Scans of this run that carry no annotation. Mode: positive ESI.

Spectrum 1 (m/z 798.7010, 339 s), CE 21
strong (>30%): 798.701
medium (5-30%): 102.128 184.073 230.890 329.094 669.370
weak (<5%): 105.049

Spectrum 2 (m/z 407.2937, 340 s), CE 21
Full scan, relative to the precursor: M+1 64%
strong (>30%): 407.294
weak (<5%): 50.013 57.980 72.095 142.924 266.868 350.962 361.328

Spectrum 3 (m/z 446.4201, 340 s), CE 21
strong (>30%): 54.291 60.855 115.616 133.551 134.287 176.347 185.684 229.710 232.869 247.316 346.478 411.255

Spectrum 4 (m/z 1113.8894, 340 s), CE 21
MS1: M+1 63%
strong (>30%): 1113.888
weak (<5%): 169.164 238.273 773.590

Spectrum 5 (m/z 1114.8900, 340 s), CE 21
strong (>30%): 1114.890
weak (<5%): 164.133 176.068 202.069 218.267 232.916 428.490 436.060 469.358 600.123 644.870 658.685 713.999 767.650 862.674

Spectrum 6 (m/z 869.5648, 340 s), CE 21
strong (>30%): 397.262 511.256 869.562
medium (5-30%): 91.088 104.064 225.977 323.226 341.237 478.252 596.304

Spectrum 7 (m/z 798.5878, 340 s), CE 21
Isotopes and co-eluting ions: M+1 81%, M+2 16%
strong (>30%): 203.085
medium (5-30%): 89.995 114.122 184.074 267.227 384.338

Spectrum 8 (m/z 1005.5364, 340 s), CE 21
strong (>30%): 381.298 647.228
medium (5-30%): 127.989 140.968 152.833 520.453 789.577 855.177

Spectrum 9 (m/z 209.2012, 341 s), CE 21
strong (>30%): 209.201
medium (5-30%): 149.023
weak (<5%): 127.123 150.026 167.034 191.070

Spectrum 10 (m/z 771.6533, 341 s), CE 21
strong (>30%): 413.266
weak (<5%): 98.101 301.141 381.297 414.270 771.657

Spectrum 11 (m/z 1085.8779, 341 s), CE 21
strong (>30%): 1085.875
weak (<5%): 186.135 361.864 437.216 631.495 769.723

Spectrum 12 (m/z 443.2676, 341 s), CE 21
strong (>30%): 323.226 341.237 443.268
medium (5-30%): 59.986 97.091 104.867 322.167 397.263 415.242

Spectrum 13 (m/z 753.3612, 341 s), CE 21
strong (>30%): 203.085
medium (5-30%): 184.073 249.799 323.260 371.072 372.021 555.107

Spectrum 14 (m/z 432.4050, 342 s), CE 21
strong (>30%): 96.049 98.984 176.941 186.063 331.311

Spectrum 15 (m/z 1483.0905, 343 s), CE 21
strong (>30%): 256.235 256.255 257.228 292.276 617.098

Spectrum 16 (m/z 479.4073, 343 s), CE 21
strong (>30%): 88.112
medium (5-30%): 89.115
weak (<5%): 52.968 55.971 71.085 112.057 247.758 283.222 379.919 471.159

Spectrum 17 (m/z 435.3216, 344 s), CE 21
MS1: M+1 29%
strong (>30%): 435.324
medium (5-30%): 65.007 298.914

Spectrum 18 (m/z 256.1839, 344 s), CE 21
strong (>30%): 256.184
medium (5-30%): 194.009
weak (<5%): 88.076

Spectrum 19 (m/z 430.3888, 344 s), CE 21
strong (>30%): 60.081 158.964 203.085 430.388
medium (5-30%): 57.066 64.977 79.036 98.976 98.984 101.932 112.115 182.084 188.178 246.046 262.929 300.985 311.294 311.993

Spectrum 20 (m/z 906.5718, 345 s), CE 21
strong (>30%): 443.170 906.572
medium (5-30%): 219.174 499.232 555.296 563.226 591.221 609.232
weak (<5%): 202.090 205.123 221.084 281.051 295.117 355.070 413.263 429.089 473.321 578.341 611.358 665.290 703.346 732.417

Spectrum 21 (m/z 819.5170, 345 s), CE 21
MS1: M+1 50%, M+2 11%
strong (>30%): 413.265
medium (5-30%): 140.851 158.964 175.952 197.867 202.090 345.163 413.236 414.270 429.236 525.600 540.395 586.919 624.974 695.534

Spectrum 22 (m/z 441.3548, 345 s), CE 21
strong (>30%): 441.355
weak (<5%): 307.067

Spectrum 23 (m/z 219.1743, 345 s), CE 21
strong (>30%): 219.174
weak (<5%): 58.001 101.051 105.018 215.086

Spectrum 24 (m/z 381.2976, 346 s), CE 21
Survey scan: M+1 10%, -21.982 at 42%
strong (>30%): 381.297

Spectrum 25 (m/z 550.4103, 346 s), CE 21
strong (>30%): 72.037 85.983 173.810 176.150 414.270

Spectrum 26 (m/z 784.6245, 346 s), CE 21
strong (>30%): 184.073 203.086 393.298 394.300 394.347 414.271
medium (5-30%): 122.126 158.965 190.844 201.766 252.207 411.751 413.266 648.982 733.394

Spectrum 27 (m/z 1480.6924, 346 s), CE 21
strong (>30%): 203.827 207.808 249.827 258.978 383.084 498.686 734.067

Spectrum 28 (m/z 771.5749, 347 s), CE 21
strong (>30%): 413.266
medium (5-30%): 184.074
weak (<5%): 83.874 94.045 182.931 360.756 413.301 487.200 544.357 544.722

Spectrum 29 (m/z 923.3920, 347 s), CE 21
strong (>30%): 110.106 325.840 334.130 516.358 624.998

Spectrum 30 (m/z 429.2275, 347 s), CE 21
strong (>30%): 63.965 98.121 109.009 159.077 174.956 248.766 359.028

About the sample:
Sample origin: Homo sapiens; human cytomegalovirus
Instrument: Thermo Orbitrap Exploris 240
Material: cultured primary fibroblast cells
Time: 72 hours post infection
Treatment: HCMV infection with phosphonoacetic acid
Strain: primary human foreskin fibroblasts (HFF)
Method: positive mode, reversed phase C18
Dose: 100 ug/mL
Title: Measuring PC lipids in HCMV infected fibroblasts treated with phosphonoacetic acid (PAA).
